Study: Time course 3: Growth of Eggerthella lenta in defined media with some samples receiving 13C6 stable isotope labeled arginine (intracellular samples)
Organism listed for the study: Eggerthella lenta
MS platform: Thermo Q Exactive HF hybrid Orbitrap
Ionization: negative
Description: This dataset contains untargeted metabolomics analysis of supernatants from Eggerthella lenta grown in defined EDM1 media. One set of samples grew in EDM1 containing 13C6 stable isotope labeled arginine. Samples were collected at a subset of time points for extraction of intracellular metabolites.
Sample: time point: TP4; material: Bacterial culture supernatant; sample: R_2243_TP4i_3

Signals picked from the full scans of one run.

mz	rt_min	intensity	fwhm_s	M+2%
144.893	8.51	1.5e4	8	-
352.968	8.51	1.4e4	4	-
233.930	8.52	1.7e5	16	-
96.970	8.52	1.7e5	9	-
284.980	8.52	6.6e4	4	-
203.021	8.52	6.4e4	5	-
290.993	8.52	5.4e4	4	-
231.918	8.52	4.6e4	16	-
216.110	8.52	4.2e4	4	-
381.027	8.52	4.1e4	3	-
298.027	8.52	2.4e4	4	-
173.104	8.52	1.9e4	4	-
125.036	8.52	1.8e4	6	-
263.961	8.52	1.8e4	4	-
323.973	8.52	1.7e4	3	-
229.023	8.52	1.6e4	4	-
158.939	8.52	1.4e4	4	-
159.078	8.52	1.3e4	4	-
127.051	8.53	1.9e5	4	-
244.987	8.53	1.3e5	4	-
291.131	8.53	1.1e5	3	-
227.985	8.53	1.1e5	4	-
391.056	8.53	1.0e5	3	-
381.101	8.53	8.9e4	4	-
265.021	8.53	8.8e4	4	-
200.997	8.53	8.4e4	4	-
281.037	8.53	8.4e4	4	-
285.990	8.53	8.0e4	4	-
243.039	8.53	5.8e4	4	-
208.058	8.53	5.7e4	4	-
182.987	8.53	5.0e4	6	-
146.059	8.53	4.2e4	4	-
231.943	8.53	4.2e4	15	-
358.980	8.53	3.5e4	4	-
181.039	8.53	2.8e4	3	-
459.044	8.53	2.8e4	3	-
147.927	8.53	2.5e4	5	-
449.088	8.53	2.4e4	4	-
246.987	8.53	2.2e4	3	-
205.018	8.53	2.1e4	4	-
371.072	8.53	1.5e4	3	-
353.978	8.53	1.4e4	3	-
329.087	8.53	1.4e4	3	-
289.985	8.53	1.3e4	5	-
181.947	8.54	2.6e4	26	-
212.019	8.54	1.7e4	58	-
333.009	8.54	1.3e4	5	-
91.000	8.56	2.0e4	22	-
272.087	8.57	1.9e5	4	-
167.980	8.57	1.2e5	6	-
340.074	8.57	4.1e4	3	-
86.025	8.57	3.9e4	5	-
188.942	8.58	1.2e5	16	-
262.998	8.58	1.1e5	6	-
408.060	8.58	4.2e4	4	-
203.937	8.58	3.8e4	14	-
116.952	8.58	2.7e4	25	-
259.995	8.58	2.4e4	4	-
184.963	8.58	2.2e4	6	-
290.037	8.58	2.1e4	4	-
360.975	8.58	2.0e4	5	-
504.016	8.58	1.6e4	5	-
307.034	8.58	1.6e4	5	-
212.990	8.58	1.6e4	7	-
274.974	8.58	1.5e4	4	-
86.000	8.58	1.3e4	7	-
117.929	8.59	1.9e5	4	-
299.048	8.59	1.6e5	4	-
203.960	8.59	1.4e5	7	-
72.009	8.59	1.2e5	4	-
159.971	8.59	1.2e5	5	-
350.006	8.59	1.1e5	4	-
367.034	8.59	1.0e5	4	-
211.990	8.59	1.0e5	4	-
245.964	8.59	1.0e5	5	-
209.078	8.59	8.3e4	3	-
342.000	8.59	7.0e4	4	-
141.960	8.59	6.9e4	4	-
240.010	8.59	6.9e4	7	-
376.990	8.59	6.9e4	6	-
105.032	8.59	6.7e4	4	-
175.073	8.59	6.3e4	6	-
436.028	8.59	5.7e4	4	-
368.040	8.59	5.6e4	4	-
242.969	8.59	5.5e4	5	-
147.030	8.59	5.5e4	5	-
216.067	8.59	5.4e4	3	-
142.944	8.59	3.8e4	10	-
297.967	8.59	3.8e4	4	-
304.001	8.59	3.4e4	4	-
163.991	8.59	3.2e4	7	-
78.959	8.59	3.0e4	10	-
246.962	8.59	2.8e4	5	-
312.999	8.59	2.5e4	4	-
370.041	8.59	2.4e4	4	-
198.958	8.59	2.3e4	4	-
389.015	8.59	2.2e4	4	-
438.028	8.59	2.2e4	4	-
411.983	8.59	1.9e4	4	-
63.993	8.59	1.7e4	13	-
257.995	8.59	1.6e4	5	-
98.954	8.59	1.3e4	9	-
290.969	8.61	9.4e4	5	-
382.021	8.61	5.6e4	4	-
202.012	8.61	4.6e4	5	-
247.034	8.61	3.7e4	4	-
149.046	8.61	2.0e4	7	-
264.998	8.61	1.9e4	4	-
426.072	8.61	1.9e4	4	-
278.001	8.61	1.8e4	3	-
391.872	8.61	1.6e4	15	-
104.335	8.61	1.3e4	4	-
223.994	8.62	1.1e5	7	-
161.994	8.62	8.7e4	7	-
298.974	8.62	6.2e4	6	-
187.958	8.62	3.8e4	6	-
291.982	8.62	3.0e4	7	-
249.942	8.62	2.9e4	9	-
330.985	8.62	2.4e4	5	-
116.906	8.62	2.3e4	9	-
258.979	8.62	2.2e4	8	-
114.949	8.62	1.7e4	8	-
277.920	8.62	1.3e4	5	-
243.953	8.63	4.5e4	7	-
193.931	8.63	3.9e4	7	-
312.951	8.63	3.0e4	6	-
300.971	8.63	2.6e4	5	-
325.993	8.63	1.8e4	5	-
232.945	8.63	1.4e4	4	-
140.986	8.64	3.6e4	47	-
181.947	8.64	3.3e4	7	-
116.905	8.64	2.9e4	18	-
329.977	8.64	1.7e4	4	-
398.972	8.64	1.6e4	6	-
301.937	8.64	1.5e4	6	-
195.929	8.64	1.4e4	5	-
187.997	8.64	1.3e4	6	-
117.929	8.65	1.8e5	7	-
91.007	8.65	4.5e4	4	-
307.998	8.65	3.0e4	7	-
249.966	8.65	2.7e4	8	-
248.959	8.65	2.4e4	9	-
317.953	8.65	2.1e4	3	-
229.908	8.65	1.5e4	7	-
220.950	8.65	1.4e4	6	-
216.929	8.65	1.4e4	16	-
144.926	8.65	1.3e4	7	-
134.895	8.66	1.7e5	5	-
177.903	8.66	8.1e4	4	-
129.976	8.66	6.7e4	4	-
163.897	8.66	6.0e4	4	-
223.909	8.66	5.9e4	4	-
136.892	8.66	5.7e4	5	-
273.891	8.66	5.2e4	6	-
119.947	8.66	5.0e4	4	-
201.906	8.66	4.7e4	4	-
197.963	8.66	4.6e4	4	-
195.906	8.66	4.4e4	7	-
271.948	8.66	3.0e4	3	-
131.046	8.66	2.8e4	4	-
196.895	8.66	2.7e4	7	-
171.947	8.66	2.5e4	7	-
258.916	8.66	2.4e4	4	-
148.970	8.66	1.9e4	4	-
194.924	8.66	1.8e4	5	-
165.895	8.66	1.8e4	6	-
192.900	8.66	1.7e4	3	-
238.870	8.66	1.6e4	4	-
443.090	8.66	1.5e4	5	-
121.944	8.66	1.5e4	4	-
298.941	8.66	1.4e4	4	-
257.857	8.66	1.3e4	5	-
205.961	8.66	1.2e4	3	-
213.880	8.68	1.5e5	4	-
215.877	8.68	5.6e4	4	-
316.909	8.68	3.7e4	5	-
161.914	8.68	3.0e4	6	-
214.880	8.68	2.6e4	3	-
199.851	8.68	2.2e4	4	-
240.871	8.68	2.1e4	4	-
229.901	8.68	2.0e4	3	-
147.927	8.68	1.6e4	7	-
119.908	8.68	1.6e4	7	-
404.105	8.68	1.4e4	3	-
178.903	8.68	1.4e4	3	-
236.015	8.69	7.6e4	3	-
160.936	8.69	5.7e4	7	-
204.932	8.69	2.3e4	6	-
143.916	8.69	1.6e4	6	-
187.895	8.69	1.5e4	13	-
158.939	8.69	1.3e4	4	-
214.033	8.70	1.9e5	4	-
347.019	8.70	1.7e5	3	-
201.981	8.70	1.3e5	3	-
266.005	8.70	1.3e5	3	-
168.028	8.70	9.6e4	3	-
369.001	8.70	9.2e4	3	-
244.023	8.70	7.5e4	3	-
285.964	8.70	7.5e4	3	-
185.947	8.70	7.1e4	15	-
209.042	8.70	6.4e4	3	-
390.871	8.70	5.7e4	15	-
231.870	8.70	4.6e4	16	-
157.931	8.70	4.5e4	15	-
231.945	8.70	4.4e4	15	-
189.940	8.70	4.1e4	4	-
313.958	8.70	4.1e4	3	-
362.876	8.70	3.0e4	14	-
184.979	8.70	3.0e4	3	-
247.971	8.70	2.5e4	4	-
267.953	8.70	1.8e4	4	-
159.939	8.70	1.8e4	6	-
246.927	8.70	1.4e4	5	-
161.936	8.70	1.3e4	4	-
112.040	8.70	1.3e4	7	-
231.997	8.71	7.0e4	9	-
147.043	8.71	4.2e4	4	-
187.990	8.71	1.6e4	14	-
145.051	8.73	1.5e4	7	-
90.988	8.74	6.1e4	11	-
87.297	8.77	2.0e5	5	-
174.737	8.77	1.4e5	4	-
173.443	8.77	1.3e5	4	-
87.298	8.77	1.3e5	5	-
132.923	8.77	1.1e5	4	-
114.056	8.77	9.2e4	5	-
91.020	8.77	6.9e4	26	-
131.506	8.77	6.0e4	4	-
130.661	8.77	4.7e4	4	-
71.014	8.77	4.3e4	4	-
87.548	8.77	3.1e4	4	-
101.934	8.78	1.7e5	39	-
111.020	8.78	1.5e5	25	-
220.094	8.78	1.2e5	4	-
202.929	8.78	7.8e4	22	-
118.432	8.78	2.7e4	6	-
130.051	8.79	1.7e5	21	-
230.024	8.79	1.6e5	8	-
135.030	8.79	1.6e5	16	-
121.030	8.79	4.8e4	36	-
84.009	8.79	2.4e4	6	-
288.082	8.80	2.0e5	8	-
578.200	8.80	1.8e5	6	23
390.871	8.80	5.4e4	17	-
259.105	8.80	4.8e4	6	-
387.141	8.81	3.3e4	5	-
568.244	8.82	8.4e4	5	-
137.036	8.82	2.2e4	5	-
129.936	8.83	1.4e5	12	-
362.024	8.83	5.6e4	9	-
175.925	8.83	2.3e4	9	-
142.944	8.83	1.9e4	8	-
373.171	8.83	1.5e4	4	-
145.070	8.83	1.5e4	15	-
210.065	8.84	1.3e5	13	-
257.011	8.84	5.8e4	12	-
212.063	8.84	4.8e4	9	-
171.932	8.84	3.8e4	7	-
189.940	8.84	2.5e4	8	-
231.943	8.84	2.4e4	7	-
100.952	8.84	2.0e4	7	-
187.889	8.84	1.7e4	9	-
391.871	8.84	1.5e4	11	-
469.143	8.85	2.6e4	6	-
501.081	8.85	2.5e4	7	-
451.110	8.85	2.2e4	8	-
116.904	8.85	1.7e4	14	-
212.132	8.85	1.7e4	23	-
429.125	8.85	1.4e4	8	-
466.099	8.85	1.2e4	7	-
294.048	8.86	9.8e4	12	-
320.019	8.86	7.7e4	16	-
439.154	8.86	5.5e4	7	-
314.006	8.86	4.5e4	11	-
243.079	8.86	2.8e4	11	-
343.124	8.86	2.0e4	5	-
203.937	8.86	1.8e4	12	-
646.188	8.86	1.7e4	3	-
158.939	8.86	1.7e4	7	-
135.011	8.86	1.5e4	19	-
259.066	8.88	1.4e5	9	-
449.109	8.88	8.1e4	7	-
118.927	8.88	4.1e4	24	-
439.080	8.88	3.6e4	6	-
491.126	8.88	2.6e4	9	-
147.927	8.88	2.0e4	12	-
441.078	8.88	1.4e4	4	-
118.051	8.89	2.0e5	3	-
99.926	8.89	1.9e5	3	-
232.047	8.89	4.8e4	12	-
165.041	8.89	3.9e4	16	-
231.918	8.89	2.5e4	9	-
456.144	8.89	2.2e4	6	-
165.894	8.89	2.1e4	19	-
517.097	8.89	2.1e4	7	-
276.066	8.89	1.9e4	6	-
190.888	8.89	1.9e4	22	-
322.019	8.89	1.7e4	9	-
249.942	8.89	1.5e4	8	-
507.141	8.89	1.5e4	7	-
234.044	8.89	1.5e4	12	-
352.999	8.89	1.4e4	7	-
100.916	8.89	1.4e4	18	-
118.924	8.90	4.0e4	21	-
388.007	8.90	3.4e4	12	-
240.871	8.90	1.8e4	20	-
461.077	8.90	1.8e4	4	-
276.013	8.90	1.6e4	9	-
441.572	8.90	1.3e4	7	-
217.952	8.90	1.3e4	12	-
379.025	8.90	1.2e4	10	-
275.880	8.90	1.2e4	18	-
404.105	8.91	9.0e4	3	-
387.115	8.91	5.4e4	3	-
117.919	8.91	5.0e4	23	-
171.947	8.91	2.3e4	21	-
424.580	8.91	1.9e4	4	-
144.943	8.91	1.4e4	18	-
222.044	8.91	1.3e4	6	-
103.040	8.91	1.3e4	22	-
99.926	8.92	1.8e5	5	-
310.064	8.92	6.9e4	11	-
91.020	8.92	5.0e4	13	-
61.997	8.92	2.7e4	9	-
91.000	8.92	1.9e4	6	-
144.955	8.92	1.6e4	9	-
393.973	8.92	1.3e4	12	-
189.013	8.92	1.3e4	8	-
273.891	8.94	4.1e4	13	-
327.054	8.94	1.7e4	8	-
178.051	8.94	1.4e4	19	-
455.994	8.94	1.4e4	11	-
346.056	8.94	1.3e4	6	-
239.903	8.94	1.2e4	11	-
130.051	8.95	1.5e5	13	-
111.020	8.95	1.5e5	10	-
129.976	8.95	8.0e4	5	-
167.997	8.95	6.0e4	6	-
140.986	8.95	2.9e4	20	-
140.918	8.95	2.4e4	8	-
362.035	8.95	2.3e4	10	-
119.908	8.95	2.2e4	13	-
178.903	8.95	1.6e4	17	-
97.931	8.95	1.4e4	21	-
175.072	8.96	2.1e4	13	-
231.993	8.96	1.5e4	5	-
163.897	8.97	5.4e4	20	-
61.980	8.97	2.6e4	18	-
136.863	8.97	1.7e4	14	-
144.892	8.97	1.2e4	20	-
99.926	8.99	1.7e5	13	-
129.976	8.99	9.4e4	8	-
177.903	8.99	7.1e4	19	-
223.909	8.99	5.3e4	13	-
197.963	8.99	4.4e4	13	-
378.051	8.99	2.2e4	10	-
180.900	8.99	1.9e4	17	-
94.981	8.99	1.7e4	19	-
121.944	8.99	1.5e4	13	-
134.895	9.00	1.9e5	15	-
136.892	9.00	5.4e4	15	-
119.947	9.00	5.3e4	11	-
201.906	9.00	4.1e4	17	-
326.904	9.00	2.5e4	16	-
229.012	9.00	2.4e4	6	-
248.961	9.00	2.1e4	11	-
229.901	9.00	2.0e4	11	-
135.895	9.00	2.0e4	16	-
192.900	9.00	2.0e4	19	-
148.970	9.00	1.9e4	11	-
184.916	9.00	1.7e4	17	-
306.077	9.00	1.4e4	3	-
315.834	9.00	1.4e4	14	-
335.891	9.00	1.4e4	19	-
216.877	9.00	1.3e4	17	-
144.926	9.00	1.3e4	5	-
147.963	9.00	1.3e4	7	-
394.891	9.00	1.3e4	16	-
196.877	9.00	1.2e4	5	-
520.107	9.03	2.0e4	5	-
316.909	9.03	1.5e4	18	-
118.051	9.04	2.0e5	11	-
213.880	9.04	1.6e5	16	-
117.929	9.04	1.4e5	11	-
422.954	9.04	1.0e5	4	13
391.017	9.04	9.9e4	5	-
421.006	9.04	6.3e4	5	-
192.929	9.04	4.2e4	24	-
412.999	9.04	4.1e4	5	-
408.007	9.04	3.9e4	5	-
299.919	9.04	3.7e4	20	-
442.988	9.04	3.4e4	5	-
386.025	9.04	2.7e4	3	-
128.960	9.04	2.4e4	25	-
498.125	9.04	2.3e4	3	-
281.027	9.04	2.3e4	3	-
146.923	9.04	1.8e4	5	-
345.011	9.04	1.7e4	5	-
204.932	9.04	1.7e4	11	-
647.066	9.04	1.6e4	3	-
